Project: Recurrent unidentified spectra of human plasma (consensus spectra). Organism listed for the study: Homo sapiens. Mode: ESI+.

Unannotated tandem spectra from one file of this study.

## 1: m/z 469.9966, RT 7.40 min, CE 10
high [over 25%] | 469.996
mid [5 to 25%] | 465.744,465.494,465.995
low [up to 5%] | 466.246,466.497

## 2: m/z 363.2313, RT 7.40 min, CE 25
high [over 25%] | 290.694,269.173,154.086,354.226,291.196
mid [5 to 25%] | 172.097,171.113,260.168,281.689,354.728,363.232
low [up to 5%] | 290.203,197.138,299.208

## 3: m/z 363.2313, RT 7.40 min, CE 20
high [over 25%] | 290.694,354.226,269.173,363.231,291.196
mid [5 to 25%] | 354.728,172.097,154.086,171.113,260.168,299.208,281.689
low [up to 5%] | 332.705,290.203

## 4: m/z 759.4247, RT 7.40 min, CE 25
high [over 25%] | 759.424,184.074,129.102,260.197,353.182,101.071,258.109,240.134,371.193,389.240,500.234
mid [5 to 25%] | 741.414,258.145,368.193

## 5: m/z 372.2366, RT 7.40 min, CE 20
high [over 25%] | 278.179,363.231,372.237,269.173,299.700,172.097,363.733
mid [5 to 25%] | 154.086,300.202,171.113,341.710,290.694,342.203,308.213

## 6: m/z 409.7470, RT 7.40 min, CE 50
high [over 25%] | 154.086,172.097
mid [5 to 25%] | 197.128,155.089,82.065,110.060,126.091,215.139
low [up to 5%] | 100.076,270.181,110.096,173.100,143.118,245.150

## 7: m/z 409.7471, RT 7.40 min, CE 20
high [over 25%] | 172.097,409.747,400.742
mid [5 to 25%] | 328.205,401.243,215.139,154.086,337.210,315.688,173.100,328.707
low [up to 5%] | 391.737,401.744,197.128

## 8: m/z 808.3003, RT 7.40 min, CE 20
high [over 25%] | 514.196,808.300,643.254,423.170,295.111,480.191,744.302
mid [5 to 25%] | 496.186,497.169,615.259,329.117,166.053,515.199,101.071

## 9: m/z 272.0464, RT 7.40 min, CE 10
high [over 25%] | 272.046
low [up to 5%] | 248.900

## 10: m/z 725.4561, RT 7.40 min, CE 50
high [over 25%] | 154.086,153.102
mid [5 to 25%] | 196.144,197.128,172.097,171.113,214.155,110.096,215.139
low [up to 5%] | 179.118,195.161,155.089,126.091,110.060

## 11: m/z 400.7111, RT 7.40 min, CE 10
high [over 25%] | 400.711
mid [5 to 25%] | 132.102,382.701
low [up to 5%] | 391.706,86.097,233.150,383.202,377.708,392.207,335.164,326.159,378.210

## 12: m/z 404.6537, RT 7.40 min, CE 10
high [over 25%] | 166.053,404.654
mid [5 to 25%] | 372.655,396.141,329.116,386.138,56.050
low [up to 5%] | 381.121,295.111,363.111,167.057,373.157,75.026
